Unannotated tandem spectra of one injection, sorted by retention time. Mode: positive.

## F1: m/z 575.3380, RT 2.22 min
|mass|height|
|---:|---:|
|70.069|138|
|101.073|123|
|120.084|350|
|167.121|148|
|187.081|93|
|211.146|131|
|213.135|129|
|216.098|163|
|217.136|1000|
|218.142|110|
|226.126|519|
|229.158|95|
|234.115|97|
|244.162|91|
|245.134|369|
|310.864|104|
|314.158|121|
|320.398|104|
|323.181|155|
|331.161|712|
|332.178|87|
|342.187|146|
|428.219|932|
|429.221|178|
|465.661|91|
|470.252|150|
|472.250|95|
|486.275|114|

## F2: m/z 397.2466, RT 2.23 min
|mass|height|
|---:|---:|
|70.070|159|
|72.086|48|
|84.085|43|
|110.078|78|
|116.073|56|
|120.090|55|
|143.121|108|
|155.092|194|
|167.154|58|
|176.071|46|
|183.111|41|
|207.120|55|
|211.148|75|
|217.133|58|
|220.133|55|
|229.159|1000|
|237.102|50|
|238.137|48|
|244.128|56|
|248.102|43|
|252.064|45|
|252.185|41|
|259.136|50|
|266.121|114|
|267.139|50|
|282.113|61|
|284.175|41|
|345.174|41|

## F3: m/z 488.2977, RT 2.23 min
|mass|height|
|---:|---:|
|84.044|91|
|98.067|108|
|120.084|345|
|132.090|80|
|147.083|88|
|153.106|86|
|186.118|83|
|187.116|86|
|201.118|83|
|202.141|80|
|213.107|88|
|217.137|1000|
|227.113|116|
|230.127|83|
|241.084|94|
|242.125|97|
|244.134|995|
|245.129|727|
|246.119|163|
|260.142|86|
|281.164|86|
|331.155|83|
|341.187|773|
|342.199|138|
|371.694|110|
|376.660|138|
|391.074|102|
|395.233|94|

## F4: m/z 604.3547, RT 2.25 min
|mass|height|
|---:|---:|
|70.069|85|
|72.086|73|
|116.075|75|
|136.081|318|
|137.084|61|
|169.137|792|
|170.142|68|
|181.100|73|
|197.134|465|
|198.131|61|
|201.124|74|
|227.107|503|
|229.121|203|
|233.134|810|
|245.121|253|
|261.129|861|
|262.129|101|
|298.168|50|
|326.177|1000|
|327.172|88|
|342.189|132|
|360.195|302|
|361.201|164|
|441.235|224|
|442.246|51|
|461.243|77|
|489.239|502|
|490.247|103|

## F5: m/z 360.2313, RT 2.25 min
|mass|height|
|---:|---:|
|70.071|149|
|71.072|34|
|84.050|35|
|104.057|118|
|116.074|69|
|144.010|33|
|159.103|32|
|183.150|68|
|195.010|36|
|205.097|31|
|207.092|38|
|211.139|44|
|217.136|83|
|229.160|1000|
|230.164|78|
|245.123|35|
|263.142|96|
|266.160|37|
|312.195|54|

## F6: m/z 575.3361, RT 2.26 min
|mass|height|
|---:|---:|
|70.070|133|
|86.101|104|
|120.081|189|
|175.098|148|
|198.125|138|
|201.128|131|
|203.093|80|
|213.125|97|
|216.103|89|
|217.139|756|
|218.139|213|
|226.128|379|
|229.153|84|
|230.114|113|
|231.126|122|
|233.131|97|
|234.112|188|
|244.136|118|
|245.132|586|
|246.131|84|
|279.148|91|
|331.168|796|
|332.167|95|
|405.718|86|
|428.217|1000|
|429.216|200|
|461.240|106|
|524.294|80|

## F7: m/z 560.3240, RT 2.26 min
|mass|height|
|---:|---:|
|70.070|59|
|120.085|70|
|141.106|101|
|142.106|42|
|169.101|264|
|217.139|87|
|245.118|1000|
|246.121|108|
|263.142|79|
|270.155|41|
|298.158|43|
|299.170|32|
|316.164|58|
|392.189|78|

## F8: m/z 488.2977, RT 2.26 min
|mass|height|
|---:|---:|
|70.071|145|
|105.078|72|
|116.078|64|
|120.086|253|
|126.073|62|
|130.050|81|
|147.086|132|
|159.119|64|
|183.151|114|
|195.117|93|
|199.117|62|
|211.153|186|
|213.126|180|
|217.136|325|
|218.136|95|
|244.133|1000|
|245.127|391|
|261.123|112|
|262.131|106|
|267.160|77|
|279.145|87|
|295.077|62|
|300.146|68|
|313.149|64|
|341.188|613|
|342.193|199|
|354.221|64|
|380.185|70|

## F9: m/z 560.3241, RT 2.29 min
|mass|height|
|---:|---:|
|120.086|96|
|141.107|134|
|169.101|257|
|217.137|82|
|245.120|1000|
|246.125|73|
|298.161|33|
|316.169|52|
|392.189|39|

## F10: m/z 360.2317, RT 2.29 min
|mass|height|
|---:|---:|
|70.069|63|
|87.098|33|
|91.056|36|
|97.076|40|
|98.064|49|
|104.056|105|
|120.080|37|
|125.073|45|
|153.108|72|
|155.124|35|
|173.115|35|
|174.089|35|
|181.099|119|
|183.144|35|
|201.112|68|
|211.148|65|
|225.107|66|
|228.159|34|
|229.159|1000|
|230.169|52|
|239.131|33|
|247.137|34|
|264.126|51|
|282.116|38|
|287.138|44|
|292.095|33|
|312.205|32|
|315.115|36|

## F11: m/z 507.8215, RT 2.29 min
|mass|height|
|---:|---:|
|70.071|165|
|151.082|154|
|164.119|133|
|180.111|162|
|181.102|226|
|182.105|151|
|183.161|130|
|208.109|177|
|209.096|145|
|213.125|377|
|217.122|1000|
|235.129|142|
|249.111|142|
|266.129|435|
|300.173|165|
|314.180|600|
|315.176|171|
|327.166|159|
|328.183|183|
|342.189|130|
|345.169|345|
|346.154|220|
|363.180|464|
|374.428|130|
|446.226|177|
|473.230|203|
|474.210|171|
|491.235|409|

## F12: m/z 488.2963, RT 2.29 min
|mass|height|
|---:|---:|
|70.069|190|
|120.084|459|
|130.061|56|
|131.066|72|
|136.081|51|
|137.111|60|
|147.080|123|
|155.092|54|
|158.107|66|
|183.152|124|
|195.119|50|
|209.099|60|
|215.144|70|
|216.143|101|
|217.140|417|
|218.134|86|
|226.127|53|
|229.157|82|
|233.138|69|
|244.133|1000|
|245.130|266|
|246.135|104|
|261.141|56|
|324.155|72|
|337.145|85|
|341.187|512|
|342.195|58|
|402.208|54|

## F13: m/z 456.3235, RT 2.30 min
|mass|height|
|---:|---:|
|70.069|150|
|72.086|65|
|169.143|115|
|170.134|36|
|197.131|255|
|198.131|235|
|199.135|67|
|210.103|38|
|214.166|51|
|225.144|61|
|226.123|1000|
|227.135|50|
|229.156|79|
|238.006|41|
|242.155|395|
|243.145|223|
|244.137|106|
|245.139|58|
|260.170|125|
|261.176|43|
|297.205|46|
|328.158|41|
|340.189|202|
|341.203|84|
|343.203|48|
|349.653|44|
|357.219|698|
|358.219|60|

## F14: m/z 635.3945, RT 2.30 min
|mass|height|
|---:|---:|
|183.147|94|
|195.117|168|
|196.062|104|
|203.121|165|
|211.152|177|
|217.124|796|
|225.126|128|
|227.140|85|
|233.134|94|
|243.147|156|
|244.136|351|
|260.132|101|
|288.122|119|
|294.187|156|
|296.160|113|
|297.102|85|
|314.177|1000|
|315.179|235|
|341.193|655|
|350.158|101|
|356.195|113|
|360.148|98|
|385.179|101|
|391.234|98|
|419.233|104|
|429.276|91|
|461.188|94|
|566.771|101|

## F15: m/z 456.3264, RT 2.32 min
|mass|height|
|---:|---:|
|70.069|139|
|72.085|49|
|84.050|43|
|98.064|42|
|115.093|177|
|157.073|44|
|169.136|259|
|181.100|39|
|183.152|51|
|197.134|452|
|198.128|330|
|199.132|40|
|214.160|42|
|226.123|1000|
|227.123|75|
|242.156|602|
|243.139|525|
|244.139|87|
|245.134|55|
|260.166|372|
|261.175|37|
|262.172|54|
|263.145|52|
|339.202|52|
|340.189|370|
|357.217|734|
|358.223|154|
|359.216|36|

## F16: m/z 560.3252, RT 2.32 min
|mass|height|
|---:|---:|
|120.085|92|
|141.106|112|
|169.101|275|
|217.138|65|
|229.152|33|
|245.118|1000|
|246.122|110|
|316.174|74|
|392.189|55|

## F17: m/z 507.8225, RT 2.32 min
|mass|height|
|---:|---:|
|89.861|129|
|110.077|161|
|155.098|202|
|180.120|208|
|191.087|173|
|213.125|414|
|214.122|138|
|217.122|1000|
|218.126|217|
|235.121|232|
|237.118|205|
|263.146|132|
|266.125|296|
|300.141|185|
|314.175|812|
|328.174|144|
|328.687|144|
|329.163|144|
|342.166|147|
|345.173|208|
|346.160|293|
|351.204|141|
|363.181|478|
|407.230|152|
|473.222|284|
|474.210|411|
|491.248|238|
|506.285|188|

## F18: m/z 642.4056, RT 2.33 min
|mass|height|
|---:|---:|
|70.069|55|
|115.088|146|
|143.116|52|
|198.132|143|
|226.123|718|
|227.130|85|
|229.145|65|
|230.125|70|
|241.084|40|
|258.121|50|
|268.169|45|
|324.225|40|
|338.128|56|
|340.151|41|
|355.164|372|
|356.169|115|
|357.179|198|
|358.168|49|
|373.174|66|
|375.187|95|
|376.190|62|
|437.210|43|
|454.243|64|
|455.219|174|
|472.242|1000|
|473.253|101|
|474.245|65|
|526.276|43|

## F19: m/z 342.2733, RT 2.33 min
|mass|height|
|---:|---:|
|70.069|160|
|86.100|215|
|98.067|44|
|112.111|41|
|116.073|49|
|127.098|53|
|150.069|63|
|156.070|68|
|165.149|43|
|166.084|58|
|183.155|130|
|184.154|51|
|197.125|46|
|199.099|56|
|209.106|41|
|211.092|60|
|213.088|68|
|222.048|41|
|224.076|55|
|229.158|1000|
|230.167|130|
|239.178|44|
|251.123|49|
|267.097|51|
|270.116|56|
|279.148|48|
|286.156|73|
|336.232|58|

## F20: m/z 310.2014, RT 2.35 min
|mass|height|
|---:|---:|
|70.070|415|
|84.086|348|
|91.062|59|
|101.111|57|
|104.059|297|
|116.078|69|
|120.088|346|
|122.104|77|
|123.070|59|
|129.104|69|
|130.088|274|
|132.053|63|
|147.120|415|
|164.094|67|
|181.100|91|
|183.139|67|
|209.134|85|
|210.134|73|
|212.094|69|
|217.139|651|
|218.148|71|
|226.156|266|
|227.144|85|
|244.171|1000|
|245.173|368|
|270.200|93|
|300.176|256|
|301.178|89|

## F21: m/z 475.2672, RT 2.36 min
|mass|height|
|---:|---:|
|70.069|35|
|104.059|48|
|153.067|30|
|171.083|132|
|219.084|140|
|229.160|1000|
|230.163|131|
|247.079|30|

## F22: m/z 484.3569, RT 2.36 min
|mass|height|
|---:|---:|
|72.086|102|
|85.034|106|
|120.084|116|
|131.052|150|
|155.087|522|
|156.102|99|
|173.132|96|
|183.152|164|
|185.168|242|
|196.142|109|
|202.123|99|
|211.148|140|
|215.141|1000|
|216.150|372|
|217.146|99|
|239.096|246|
|244.164|174|
|254.147|188|
|270.179|304|
|271.112|123|
|272.163|877|
|298.679|136|
|306.150|126|
|318.166|130|
|338.152|126|
|385.248|116|
|395.261|113|
|481.256|99|

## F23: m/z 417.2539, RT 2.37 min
|mass|height|
|---:|---:|
|70.071|159|
|102.055|45|
|116.077|60|
|120.089|217|
|127.091|424|
|128.113|41|
|130.076|61|
|155.086|1000|
|156.088|142|
|157.091|51|
|161.079|48|
|169.137|50|
|197.098|50|
|202.110|60|
|216.123|75|
|217.143|131|
|228.168|63|
|232.123|63|
|244.170|45|
|245.133|104|
|259.146|46|
|286.124|51|
|302.154|51|
|321.141|76|
|326.152|65|
|335.181|61|
|341.147|41|
|400.190|43|

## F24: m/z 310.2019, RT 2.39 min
|mass|height|
|---:|---:|
|70.070|344|
|84.084|350|
|103.056|67|
|104.056|116|
|106.051|47|
|110.076|48|
|120.084|676|
|125.069|49|
|127.062|45|
|129.101|83|
|130.094|235|
|147.117|746|
|151.117|56|
|153.106|45|
|156.078|54|
|167.063|48|
|181.100|116|
|182.110|57|
|209.131|56|
|217.140|518|
|226.161|196|
|227.148|49|
|231.047|53|
|239.119|53|
|244.171|1000|
|245.138|111|
|300.173|196|
|301.174|54|

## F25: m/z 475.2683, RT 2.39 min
|mass|height|
|---:|---:|
|70.069|49|
|171.079|223|
|183.152|80|
|219.086|218|
|229.160|1000|
|230.160|87|

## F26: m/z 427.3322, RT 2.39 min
|mass|height|
|---:|---:|
|70.070|122|
|72.087|49|
|86.100|85|
|167.089|35|
|169.140|280|
|170.146|35|
|172.160|35|
|183.157|144|
|185.172|157|
|197.132|285|
|208.139|39|
|211.147|250|
|212.164|39|
|215.144|1000|
|216.143|210|
|217.145|43|
|243.120|34|

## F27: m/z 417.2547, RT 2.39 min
|mass|height|
|---:|---:|
|70.069|161|
|104.055|52|
|110.076|42|
|116.076|111|
|120.081|82|
|127.092|694|
|128.097|91|
|129.107|52|
|146.029|58|
|147.117|49|
|155.087|1000|
|156.085|91|
|168.061|42|
|173.131|51|
|187.107|43|
|192.110|52|
|194.085|52|
|202.105|65|
|245.136|89|
|257.143|45|
|258.111|54|
|267.180|60|
|274.154|57|
|284.132|69|
|286.091|45|
|302.147|94|
|369.204|46|
|371.264|45|

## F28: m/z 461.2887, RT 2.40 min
|mass|height|
|---:|---:|
|104.055|36|
|157.103|166|
|169.140|38|
|196.946|40|
|197.131|53|
|205.105|88|
|229.160|1000|
|230.162|94|
|263.150|96|
|348.200|35|
|360.201|110|

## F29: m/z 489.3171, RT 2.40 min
|mass|height|
|---:|---:|
|70.070|112|
|84.079|45|
|87.104|43|
|98.062|78|
|116.075|49|
|126.058|67|
|136.082|471|
|155.084|44|
|183.156|408|
|184.152|52|
|209.097|70|
|211.151|942|
|213.181|45|
|217.131|46|
|229.160|247|
|233.132|1000|
|234.134|106|
|261.127|394|
|262.136|123|
|263.143|308|
|277.134|45|
|279.140|325|
|280.147|126|
|281.143|76|
|374.211|89|
|376.194|266|
|377.195|50|
|460.668|44|

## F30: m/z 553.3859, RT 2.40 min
|mass|height|
|---:|---:|
|86.100|65|
|98.064|45|
|167.086|68|
|183.152|291|
|184.114|99|
|195.079|49|
|201.125|55|
|211.152|169|
|212.107|485|
|213.115|47|
|229.158|1000|
|230.164|91|
|231.163|34|
|239.151|70|
|244.134|54|
|245.124|35|
|266.148|42|
|267.138|93|
|308.169|62|
|309.153|113|
|310.146|62|
|325.193|194|
|326.187|118|
|343.204|133|
|394.262|45|
|423.228|47|
|440.253|119|
|441.252|47|

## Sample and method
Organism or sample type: Pseudomonas aeruginosa
Instrument: microTOF LC
Preparation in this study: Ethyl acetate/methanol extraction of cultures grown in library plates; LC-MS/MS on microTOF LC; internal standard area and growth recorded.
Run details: extract: ethyl acetate/methanol; strain: PA14; genotype: transposon insertion mutant from library
Data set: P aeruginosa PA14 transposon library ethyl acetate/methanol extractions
